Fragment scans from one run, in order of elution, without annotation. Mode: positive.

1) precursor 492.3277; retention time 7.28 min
80.0538 <5>
89.0581 <8>
133.0866 <7>
171.1376 <12>
188.0992 <4>
251.1214 <4>
283.2634 <100>
284.2570 <7>
284.2697 <6>
379.2451 <4>
421.2569 <4>
429.2502 <4>
489.3263 <4>
490.4174 <4>

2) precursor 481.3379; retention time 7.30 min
80.0545 <4>
87.0446 <4>
89.0584 <21>
111.1153 <3>
133.0842 <16>
134.0929 <4>
155.1001 <5>
177.1100 <7>
221.1375 <9>
239.2344 <8>
283.2623 <100>
284.2651 <19>
470.3129 <3>
479.3375 <9>

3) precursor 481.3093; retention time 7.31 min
87.0413 <3>
89.0587 <23>
107.0677 <4>
133.0854 <17>
155.1003 <6>
177.1102 <10>
221.1398 <5>
239.2357 <4>
283.2071 <3>
283.2622 <99>
284.2672 <15>
285.2718 <3>
479.3269 <4>
481.3066 <100>

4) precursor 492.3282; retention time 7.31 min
81.0682 <5>
83.0854 <9>
85.1001 <4>
89.0578 <26>
131.0732 <4>
133.0852 <11>
166.0854 <6>
232.1313 <5>
239.2305 <8>
255.2280 <5>
283.2615 <100>
284.2639 <28>
309.1844 <5>
490.3163 <5>

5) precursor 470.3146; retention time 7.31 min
83.0796 <6>
89.0571 <22>
133.0854 <13>
144.0854 <7>
165.1622 <7>
210.1109 <11>
239.2333 <13>
243.1823 <6>
283.2610 <100>
284.2652 <33>
285.2752 <6>
309.2730 <6>
351.2587 <6>
468.3009 <6>

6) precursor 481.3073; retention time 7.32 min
81.0687 <2>
87.0438 <2>
89.0585 <15>
131.0645 <2>
133.0844 <15>
177.1092 <7>
221.1386 <5>
222.1437 <1>
232.1276 <1>
239.2342 <4>
283.2625 <63>
284.2659 <9>
479.3296 <2>
481.3066 <100>

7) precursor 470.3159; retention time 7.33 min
83.0822 <5>
85.1026 <4>
89.0583 <5>
97.0988 <5>
133.0822 <7>
151.1469 <4>
193.1776 <4>
239.2332 <12>
283.2629 <100>
284.2661 <25>
285.2699 <5>
377.2223 <6>
463.4564 <5>
470.3218 <10>

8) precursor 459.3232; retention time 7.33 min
81.0682 <3>
87.0419 <4>
89.0584 <31>
97.0981 <3>
102.0597 <4>
133.0829 <13>
177.1081 <7>
221.2383 <3>
283.2622 <100>
284.2672 <35>
285.2728 <5>
305.0882 <3>
327.1930 <3>
430.7418 <3>

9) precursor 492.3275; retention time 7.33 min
85.0977 <6>
87.0448 <5>
89.0584 <8>
111.0716 <4>
166.0894 <8>
172.0189 <5>
177.1109 <5>
199.1753 <5>
219.2158 <5>
239.2419 <14>
283.2607 <100>
284.2590 <11>
373.6918 <5>
377.2107 <6>

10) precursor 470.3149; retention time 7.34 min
85.1003 <4>
89.0561 <15>
95.0846 <3>
133.0822 <8>
156.1405 <4>
166.0916 <7>
177.1128 <5>
188.1047 <5>
239.1499 <3>
239.2380 <9>
283.2629 <100>
284.2631 <18>
285.2733 <7>
470.3146 <29>

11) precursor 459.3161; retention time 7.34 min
89.0580 <14>
109.1000 <4>
133.0845 <21>
134.0893 <5>
177.1110 <8>
190.1189 <3>
265.1603 <4>
283.1724 <3>
283.2261 <8>
283.2616 <100>
284.2627 <13>
325.2005 <3>
457.2828 <6>
457.3473 <4>

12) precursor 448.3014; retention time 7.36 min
89.0597 <13>
93.0685 <6>
98.9828 <5>
99.0780 <8>
109.0979 <5>
127.1106 <6>
133.0853 <16>
183.1771 <11>
239.2448 <9>
255.2355 <11>
283.2602 <100>
284.2662 <39>
329.1833 <6>
344.1727 <6>

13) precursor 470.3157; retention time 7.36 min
123.1127 <6>
133.0864 <21>
191.0916 <7>
221.1417 <10>
222.1470 <7>
229.2038 <6>
230.1619 <6>
239.2412 <10>
283.2624 <100>
284.2693 <11>
294.3630 <10>
322.3091 <17>
346.8184 <6>
467.2867 <14>

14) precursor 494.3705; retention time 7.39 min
89.0687 <13>
102.0730 <14>
133.0855 <20>
141.1665 <11>
177.1104 <15>
195.1231 <13>
209.1289 <10>
255.2287 <100>
256.2299 <11>
277.0628 <11>
310.2784 <15>
437.2835 <11>
492.5604 <12>
494.3742 <18>

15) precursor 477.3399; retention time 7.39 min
99.0835 <7>
111.1173 <7>
116.9910 <8>
143.1043 <8>
209.1585 <11>
255.2314 <100>
256.2366 <20>
283.2658 <23>
284.2666 <11>
295.2634 <6>
332.1035 <7>
417.7416 <10>
432.0932 <7>
449.3399 <6>

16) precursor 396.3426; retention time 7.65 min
85.1026 <4>
86.0956 <41>
87.0991 <11>
127.0771 <5>
132.1005 <100>
133.1033 <6>
134.1050 <5>
155.0885 <4>
163.1514 <5>
263.2765 <5>
265.2514 <7>
276.7324 <5>
350.3373 <9>
396.3455 <39>

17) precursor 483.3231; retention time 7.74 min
91.0543 <7>
117.0920 <8>
137.1305 <7>
145.0881 <5>
165.1564 <6>
213.0555 <5>
227.2023 <6>
238.9511 <5>
319.3005 <8>
355.7573 <9>
394.8926 <5>
481.2678 <7>
481.3514 <72>
483.3302 <100>

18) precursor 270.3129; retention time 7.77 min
110.1055 <7>
122.1030 <12>
227.0856 <5>
233.2341 <9>
254.8924 <7>
270.3158 <100>

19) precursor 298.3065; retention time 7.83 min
83.0858 <9>
99.0748 <6>
101.0567 <4>
239.2614 <3>
242.2806 <5>
256.2333 <8>
256.2637 <100>
257.2661 <28>
267.9942 <4>
296.2915 <5>
298.3083 <50>

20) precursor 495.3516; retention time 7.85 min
89.0584 <20>
117.0888 <2>
123.1158 <3>
133.0845 <25>
134.0892 <3>
177.1107 <19>
221.1371 <4>
265.1637 <4>
267.2619 <3>
309.1909 <2>
311.2939 <100>
312.2972 <21>
313.2977 <5>
327.1993 <3>

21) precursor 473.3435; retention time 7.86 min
89.0584 <24>
97.1037 <8>
131.0745 <8>
133.0857 <33>
171.1352 <9>
177.1087 <11>
199.1691 <10>
221.1427 <8>
227.1980 <13>
283.2585 <9>
311.2924 <100>
312.2973 <36>
313.3068 <8>
471.3305 <12>

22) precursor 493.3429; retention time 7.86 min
89.0585 <13>
102.0642 <5>
107.0690 <2>
131.0691 <3>
133.0853 <20>
177.1095 <11>
227.2000 <2>
243.1213 <3>
265.1526 <2>
297.2769 <5>
311.2935 <100>
312.2965 <17>
313.3008 <2>
397.2421 <2>

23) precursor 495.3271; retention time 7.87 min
87.0450 <5>
89.0588 <23>
95.0848 <4>
97.1001 <4>
133.0844 <35>
146.0930 <3>
155.0970 <5>
177.1116 <20>
265.1626 <4>
267.2665 <5>
311.2937 <100>
312.2978 <22>
313.3004 <3>
495.3203 <61>

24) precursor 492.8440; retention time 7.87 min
89.0600 <14>
95.0844 <4>
133.0850 <32>
175.0947 <3>
177.1134 <15>
199.1245 <3>
221.1444 <5>
243.1534 <3>
267.2625 <6>
283.1782 <3>
311.2339 <5>
311.2937 <100>
312.2941 <17>
351.2098 <4>

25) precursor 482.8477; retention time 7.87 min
85.1000 <6>
89.0588 <8>
97.0982 <4>
109.0988 <4>
123.1158 <3>
171.1391 <5>
210.1245 <4>
263.9471 <4>
267.2666 <6>
310.9312 <4>
311.2931 <100>
312.3003 <23>
463.3980 <6>
481.2598 <4>

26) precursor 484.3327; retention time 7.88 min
81.0302 <3>
83.0836 <4>
95.0852 <4>
117.0889 <4>
133.0855 <5>
144.0771 <5>
166.0896 <6>
173.1472 <3>
254.1401 <4>
267.2645 <10>
311.2938 <100>
312.2982 <16>
313.2972 <6>
481.2560 <3>

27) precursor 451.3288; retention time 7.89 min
80.0563 <10>
87.0420 <10>
89.0588 <20>
127.1434 <9>
133.0854 <18>
134.0879 <10>
171.1361 <17>
177.1093 <33>
179.1202 <8>
227.2029 <7>
311.2925 <100>
312.2910 <18>
313.2975 <7>
318.1941 <7>

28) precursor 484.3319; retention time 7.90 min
87.0447 <4>
89.0579 <8>
117.0917 <6>
118.0891 <4>
123.1137 <5>
133.0856 <6>
166.0920 <4>
173.1465 <4>
175.1283 <4>
267.2677 <7>
268.2689 <5>
311.2922 <100>
312.2944 <23>
313.3029 <10>

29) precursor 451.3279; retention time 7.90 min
85.0999 <7>
89.0566 <11>
133.0847 <42>
177.1119 <22>
183.1671 <14>
221.1386 <18>
227.2029 <20>
249.2611 <7>
267.2656 <8>
268.2688 <11>
281.1548 <7>
311.2550 <10>
311.2909 <100>
312.2976 <32>

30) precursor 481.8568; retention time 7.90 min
101.0933 <6>
117.0895 <9>
123.1152 <7>
133.0816 <14>
233.1750 <7>
239.1566 <13>
267.2682 <9>
311.2931 <100>
312.2983 <24>
333.1570 <7>
463.4114 <11>
464.3975 <21>
465.4416 <9>
480.2982 <9>

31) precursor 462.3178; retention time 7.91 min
89.0597 <25>
98.9834 <8>
123.1119 <13>
133.0843 <15>
177.1084 <6>
178.1137 <6>
207.0639 <6>
225.0389 <6>
225.0661 <7>
267.2568 <8>
283.2624 <6>
297.0874 <7>
311.2934 <100>
312.2982 <8>

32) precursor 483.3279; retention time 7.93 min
102.8992 <6>
109.0977 <6>
115.1139 <5>
133.0861 <5>
138.1364 <7>
173.1639 <7>
267.2686 <6>
311.2976 <11>
333.1865 <7>
429.2809 <5>
437.8231 <5>
463.3947 <6>
481.3682 <5>
483.3310 <100>

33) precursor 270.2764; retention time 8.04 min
83.0824 <4>
95.0824 <7>
111.1151 <4>
253.2681 <5>
270.2774 <100>

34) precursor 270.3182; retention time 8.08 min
85.1033 <68>
224.2306 <100>

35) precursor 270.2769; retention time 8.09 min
83.0844 <2>
95.0530 <2>
96.0891 <2>
97.1000 <2>
138.0609 <2>
146.0784 <3>
167.1420 <1>
189.1678 <1>
253.2394 <2>
270.2784 <100>

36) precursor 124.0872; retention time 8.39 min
83.0556 <11>
124.0858 <100>

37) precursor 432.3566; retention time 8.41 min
98.9601 <5>
98.9824 <100>
115.0770 <5>
151.0756 <6>
164.0340 <6>
164.0810 <12>
179.0036 <13>
189.0914 <5>
191.1055 <11>
192.1024 <7>
198.9869 <6>
254.9447 <7>
267.1724 <6>
432.3529 <24>

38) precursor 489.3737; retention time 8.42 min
81.0327 <7>
83.0813 <9>
173.1363 <7>
175.1319 <17>
179.0777 <8>
195.1235 <7>
233.1617 <11>
311.2185 <10>
311.2948 <100>
312.2953 <13>
313.2992 <8>
353.3237 <7>
358.2788 <7>
487.3293 <14>

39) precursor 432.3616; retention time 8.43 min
98.9834 <100>
116.9914 <11>
135.1147 <6>
137.0112 <6>
150.0678 <7>
164.0845 <8>
191.1032 <11>
210.9865 <8>
214.9856 <10>
232.9787 <6>
267.1694 <6>
372.8079 <5>
430.2849 <7>
432.3616 <16>

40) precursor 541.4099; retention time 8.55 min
87.0438 <35>
103.0947 <10>
109.0640 <9>
228.8206 <10>
240.8791 <11>
268.0058 <10>
271.2475 <9>
283.1799 <10>
283.2798 <10>
349.2433 <11>
354.7257 <9>
485.1020 <11>
538.5461 <13>
541.4057 <100>

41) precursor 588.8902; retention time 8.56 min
115.1104 <17>
117.0880 <34>
133.0926 <14>
174.1517 <14>
175.1309 <76>
227.2005 <100>
228.1990 <28>
291.2202 <19>
310.3090 <14>
585.3876 <14>
585.9045 <23>
586.0449 <15>
586.4215 <17>
588.8826 <71>

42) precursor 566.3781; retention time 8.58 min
99.0766 <8>
103.0747 <9>
117.0888 <21>
131.0659 <8>
175.1327 <12>
177.1090 <8>
227.1987 <77>
228.2051 <9>
229.2060 <12>
310.3076 <19>
487.0770 <9>
487.3353 <12>
563.3748 <27>
566.3747 <100>

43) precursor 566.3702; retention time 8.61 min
117.0904 <15>
227.1984 <34>
228.1992 <9>
255.2369 <6>
281.2918 <10>
282.2810 <29>
309.3233 <7>
310.3129 <14>
327.3344 <6>
420.3163 <6>
563.3179 <6>
563.3887 <8>
564.3925 <15>
566.3700 <100>

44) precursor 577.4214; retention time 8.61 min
86.0585 <20>
87.0359 <7>
89.0592 <9>
117.0608 <7>
117.0899 <31>
131.0953 <10>
175.1295 <9>
176.1336 <10>
291.2147 <7>
339.3238 <100>
340.3300 <29>
353.2525 <10>
471.4206 <8>
575.3859 <17>

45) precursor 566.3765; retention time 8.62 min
79.0641 <9>
90.0616 <10>
115.1152 <9>
117.0865 <10>
172.1484 <10>
227.1996 <19>
282.2822 <47>
299.3029 <18>
310.3147 <44>
537.5245 <9>
563.3203 <13>
564.4214 <10>
564.5310 <10>
566.3757 <100>

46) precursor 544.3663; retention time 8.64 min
99.0782 <13>
117.0957 <15>
169.1632 <13>
200.1220 <10>
221.1620 <13>
227.2011 <45>
259.0892 <12>
279.2293 <10>
302.2049 <16>
351.2273 <23>
382.7590 <12>
400.7683 <10>
542.3841 <21>
544.3604 <100>

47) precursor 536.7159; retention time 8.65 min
87.0420 <23>
117.0893 <63>
175.1353 <35>
198.9096 <23>
215.1415 <17>
225.0462 <12>
227.2024 <27>
281.2961 <14>
282.2766 <100>
291.2119 <13>
299.3080 <17>
339.3305 <32>
340.3254 <12>
355.0786 <23>

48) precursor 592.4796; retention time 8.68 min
87.0417 <36>
99.0785 <23>
115.1068 <27>
117.0908 <97>
171.1378 <35>
173.1513 <39>
175.1323 <79>
199.1692 <92>
227.2005 <74>
228.2036 <37>
233.1747 <77>
310.3099 <69>
311.3044 <30>
592.4720 <100>

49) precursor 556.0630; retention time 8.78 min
81.0306 <19>
117.0884 <62>
124.0851 <13>
146.1044 <14>
175.1309 <16>
186.1216 <19>
195.1436 <11>
195.8033 <10>
215.1460 <23>
233.1716 <13>
273.1610 <10>
447.3000 <12>
553.4122 <100>
554.4109 <75>

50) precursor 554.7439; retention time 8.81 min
81.0300 <21>
99.1178 <10>
115.0710 <12>
117.0899 <100>
118.0936 <15>
146.1119 <23>
175.1307 <30>
181.9511 <12>
186.1247 <52>
215.1458 <15>
227.2005 <15>
234.1816 <11>
244.1630 <46>
429.2949 <12>

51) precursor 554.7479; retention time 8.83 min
99.0785 <11>
115.0747 <20>
117.0903 <100>
124.0829 <11>
175.1315 <45>
186.1237 <36>
201.8149 <12>
215.1478 <17>
233.1741 <31>
244.1640 <15>
291.2081 <13>
327.2021 <11>
487.3348 <12>
545.3677 <15>

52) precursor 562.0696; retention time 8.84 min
84.0463 <7>
87.0442 <9>
117.0925 <14>
273.1843 <7>
281.2932 <11>
282.2774 <100>
283.2815 <12>
299.3069 <8>
309.3255 <12>
310.3088 <83>
311.3183 <6>
327.3306 <12>
559.3780 <23>
560.3900 <13>

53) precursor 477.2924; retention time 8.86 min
80.9738 <4>
98.9823 <100>
99.0662 <3>
116.9936 <14>
253.0430 <5>
255.0479 <4>
267.1247 <3>
267.1676 <24>
283.2524 <3>
365.1546 <3>
421.2319 <6>
435.3502 <12>
436.3618 <4>
475.2785 <3>

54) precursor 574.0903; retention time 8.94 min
81.0294 <47>
87.0409 <16>
117.0891 <86>
118.0962 <16>
146.1075 <19>
157.1008 <19>
175.1308 <100>
186.1204 <46>
215.1456 <59>
233.1765 <68>
234.1791 <19>
265.1903 <16>
291.2169 <22>
442.3535 <19>

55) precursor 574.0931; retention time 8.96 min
81.0300 <31>
99.0803 <20>
117.0894 <100>
157.1025 <14>
175.1307 <48>
186.1226 <25>
204.1505 <13>
206.1384 <11>
215.1441 <30>
233.1743 <24>
291.2148 <21>
488.3151 <10>
571.4182 <20>
572.4288 <10>

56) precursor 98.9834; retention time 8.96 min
98.0582 <8>
98.9827 <100>
99.0529 <22>

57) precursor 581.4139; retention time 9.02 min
81.0294 <29>
115.0739 <33>
117.0886 <100>
206.1416 <36>
244.1521 <28>
255.2326 <34>
282.2774 <75>
291.2132 <50>
324.2831 <42>
324.3067 <29>
401.4084 <64>
564.5460 <29>
579.2516 <78>
579.5483 <72>

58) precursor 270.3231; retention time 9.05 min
85.0983 <100>
186.1570 <57>
213.0872 <68>
231.2445 <100>

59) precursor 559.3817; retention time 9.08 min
87.0443 <23>
99.1206 <9>
124.0851 <28>
157.1221 <14>
179.0307 <9>
273.1820 <8>
310.3149 <10>
391.2024 <10>
457.2870 <11>
515.3221 <16>
539.2635 <9>
555.8769 <9>
557.3648 <11>
559.3815 <100>

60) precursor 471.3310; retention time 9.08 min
77.0047 <5>
152.9968 <4>
188.0725 <4>
193.0994 <5>
269.1378 <8>
424.3437 <5>
450.4730 <4>
451.4582 <4>
453.5468 <5>
460.6697 <4>
468.8588 <7>
469.3226 <4>
469.5567 <4>
471.3323 <100>

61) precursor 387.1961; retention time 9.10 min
129.0496 <6>
133.0867 <6>
149.0365 <6>
223.0590 <16>
229.0910 <7>
232.0757 <9>
299.0602 <7>
341.1851 <13>
342.1867 <10>
385.1668 <11>
385.2283 <9>
385.2624 <50>
385.3557 <16>
387.1936 <100>

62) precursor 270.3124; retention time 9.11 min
98.9819 <5>
156.0063 <6>
168.1294 <4>
251.9169 <6>
270.3141 <100>

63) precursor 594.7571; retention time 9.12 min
81.0305 <48>
87.0418 <28>
99.0795 <18>
117.0917 <100>
175.1320 <83>
186.1256 <43>
204.1552 <36>
233.1718 <69>
255.2403 <23>
273.1857 <21>
291.2125 <37>
310.3114 <77>
311.2923 <22>
327.3416 <19>

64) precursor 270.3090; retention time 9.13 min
85.1000 <100>
126.1256 <35>
178.1276 <58>
191.1421 <50>
197.1189 <52>
213.1227 <73>

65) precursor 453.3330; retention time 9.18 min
98.9822 <12>
99.0755 <6>
112.1225 <7>
175.1261 <9>
187.0373 <70>
205.0496 <10>
215.0712 <5>
254.2106 <6>
283.1770 <7>
393.2094 <5>
407.3386 <6>
436.3618 <7>
451.2437 <6>
453.3295 <100>

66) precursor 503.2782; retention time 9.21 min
141.0627 <7>
145.0807 <7>
146.1123 <10>
192.1825 <8>
261.1253 <7>
288.8177 <7>
316.1980 <10>
359.1949 <8>
457.2717 <17>
460.9768 <9>
475.2861 <7>
501.3408 <16>
501.3775 <8>
503.2827 <100>

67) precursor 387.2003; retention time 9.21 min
104.1020 <12>
143.0863 <6>
240.0090 <7>
295.1841 <8>
299.1406 <5>
323.1655 <6>
339.3435 <12>
341.1981 <17>
351.8263 <9>
367.0368 <6>
367.1816 <7>
385.2097 <5>
385.2534 <26>
387.1995 <100>

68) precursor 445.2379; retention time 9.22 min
113.0615 <9>
133.0974 <6>
140.0747 <7>
148.1211 <7>
165.0853 <7>
398.2646 <6>
416.3780 <7>
429.3214 <7>
429.3537 <7>
431.8642 <7>
443.3017 <20>
443.3324 <32>
443.3697 <15>
445.2405 <100>

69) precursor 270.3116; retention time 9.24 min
85.0995 <100>
99.1154 <31>
119.0865 <55>
126.0549 <39>
196.1346 <47>

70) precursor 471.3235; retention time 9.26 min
98.9779 <7>
175.1330 <4>
200.1979 <10>
217.1835 <10>
218.0801 <5>
226.1192 <6>
264.2758 <10>
307.0960 <6>
369.2337 <6>
423.3948 <6>
465.1000 <7>
468.3215 <10>
469.3347 <9>
471.3305 <100>

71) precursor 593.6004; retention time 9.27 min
81.0300 <21>
87.0413 <23>
117.0901 <100>
175.1321 <57>
186.1248 <42>
195.8054 <18>
215.1421 <20>
233.1772 <44>
236.2373 <43>
244.1786 <24>
310.3105 <75>
311.3082 <23>
331.2227 <17>
593.6044 <44>

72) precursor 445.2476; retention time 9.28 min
80.9460 <14>
139.0743 <15>
190.9029 <15>
195.1233 <17>
342.1855 <16>
360.0243 <17>
361.0035 <17>
388.3180 <17>
399.2344 <29>
399.2579 <31>
425.3734 <18>
442.3024 <21>
443.3076 <47>
443.3391 <100>

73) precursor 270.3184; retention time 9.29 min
269.2392 <4>
270.2540 <5>
270.2858 <15>
270.3154 <100>

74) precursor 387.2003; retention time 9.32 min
99.0494 <11>
114.0917 <5>
121.1024 <5>
201.1628 <7>
257.1066 <7>
322.3226 <7>
324.3323 <12>
338.3368 <7>
339.3425 <9>
340.2831 <8>
341.1869 <16>
341.2454 <5>
385.2584 <35>
387.2017 <100>

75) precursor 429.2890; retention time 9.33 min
109.1041 <8>
136.0897 <7>
151.0739 <9>
165.0608 <9>
167.0681 <13>
205.1236 <14>
243.1915 <8>
267.2608 <8>
319.2939 <8>
339.3380 <8>
359.0151 <9>
363.2184 <9>
373.2245 <8>
427.3011 <100>

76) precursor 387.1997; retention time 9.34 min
81.0663 <4>
83.0848 <9>
109.0613 <9>
213.0336 <7>
216.9854 <5>
217.9682 <5>
255.1832 <5>
340.3522 <6>
341.1971 <6>
385.1540 <5>
385.2548 <18>
385.3162 <6>
385.3534 <23>
387.1967 <100>

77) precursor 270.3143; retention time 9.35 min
85.1017 <10>
109.1018 <11>
231.0147 <8>
270.3121 <100>

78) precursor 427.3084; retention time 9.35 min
109.1026 <13>
149.0911 <8>
258.8898 <7>
261.1941 <7>
266.2484 <8>
297.1079 <6>
354.3340 <8>
355.2781 <8>
367.1972 <9>
383.1578 <7>
383.1846 <7>
408.3074 <10>
425.2863 <8>
427.3037 <100>

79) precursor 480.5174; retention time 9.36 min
87.0421 <11>
98.9814 <20>
124.9364 <6>
240.2654 <4>
256.2563 <4>
267.1715 <9>
268.1748 <8>
283.1809 <5>
339.2928 <6>
407.8120 <4>
436.7912 <5>
438.1820 <5>
465.3808 <10>
480.5134 <100>

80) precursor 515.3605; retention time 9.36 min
84.0477 <6>
98.9834 <24>
160.9317 <6>
181.9488 <7>
230.2457 <7>
256.2699 <6>
349.2084 <6>
359.1626 <8>
455.2563 <5>
496.4052 <6>
512.3358 <6>
513.3390 <8>
513.4097 <10>
515.3542 <100>

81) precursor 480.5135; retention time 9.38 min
87.0438 <4>
98.9837 <23>
111.0438 <6>
167.0837 <5>
175.1388 <8>
201.1233 <6>
227.1897 <7>
243.2374 <5>
256.2590 <8>
282.2843 <5>
351.1935 <5>
367.3414 <5>
427.3173 <4>
480.5172 <100>

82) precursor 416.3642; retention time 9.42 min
111.1185 <5>
115.0535 <5>
119.0842 <12>
120.0950 <8>
146.1108 <5>
150.0423 <4>
150.0642 <8>
151.0742 <30>
152.0847 <5>
177.0858 <6>
181.9434 <5>
191.1051 <7>
373.3287 <6>
416.3638 <100>

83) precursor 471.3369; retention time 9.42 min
84.0436 <42>
104.9909 <26>
133.0822 <21>
227.1990 <18>
328.1086 <18>
438.3513 <18>
439.0380 <37>
468.4233 <26>
468.5455 <52>
469.3464 <100>
469.5388 <64>

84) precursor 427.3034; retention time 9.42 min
90.9737 <9>
109.0997 <9>
175.2098 <10>
232.1404 <8>
262.1471 <5>
265.1753 <7>
383.0169 <10>
425.3943 <7>
427.3025 <100>

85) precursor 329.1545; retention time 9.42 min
113.0974 <6>
125.0879 <5>
177.1101 <8>
191.1810 <9>
226.1842 <8>
263.8915 <12>
268.9978 <12>
306.0077 <7>
310.3056 <5>
327.2387 <7>
329.1546 <100>

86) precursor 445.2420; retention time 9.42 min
183.0573 <5>
217.1917 <3>
375.9365 <4>
399.0240 <3>
399.2321 <9>
400.2495 <4>
429.0774 <7>
443.2277 <5>
443.2909 <9>
443.3308 <30>
445.2411 <100>

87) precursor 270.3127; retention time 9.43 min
85.0994 <8>
132.9842 <6>
134.9997 <7>
140.1144 <9>
147.0931 <3>
172.0894 <9>
213.0978 <4>
230.2376 <5>
251.1939 <6>
270.3135 <100>

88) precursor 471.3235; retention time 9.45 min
84.0425 <6>
113.0632 <5>
133.0873 <4>
135.0874 <4>
203.0338 <5>
214.2527 <4>
227.0890 <5>
298.2376 <4>
351.4081 <6>
451.3660 <5>
468.3514 <8>
469.3342 <4>
469.3939 <4>
471.3297 <100>

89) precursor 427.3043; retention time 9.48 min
90.9736 <9>
133.0087 <7>
147.0998 <7>
165.0911 <10>
176.0073 <9>
208.9327 <9>
234.1527 <6>
248.0704 <7>
257.0656 <5>
295.1083 <7>
323.6784 <10>
380.3971 <6>
414.2686 <9>
427.3036 <100>

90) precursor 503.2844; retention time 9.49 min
95.0828 <7>
99.1156 <4>
176.1417 <4>
187.1511 <4>
294.0838 <4>
356.8642 <4>
357.2684 <5>
412.2886 <5>
457.2817 <15>
458.3063 <4>
477.8320 <4>
501.3330 <20>
501.3698 <14>
503.2820 <100>

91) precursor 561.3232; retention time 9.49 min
98.9864 <8>
124.0854 <32>
180.0962 <7>
220.2326 <9>
282.2811 <20>
283.2731 <8>
289.0068 <7>
310.3102 <33>
381.1714 <6>
395.1688 <7>
479.3273 <7>
559.3788 <100>
559.5179 <24>
561.3250 <74>

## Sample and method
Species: Homo sapiens
Mass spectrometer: maXis impact HD
Run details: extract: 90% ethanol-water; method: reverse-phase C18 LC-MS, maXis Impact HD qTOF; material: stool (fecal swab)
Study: American Gut Phase 1 - Metabolomics
Accession: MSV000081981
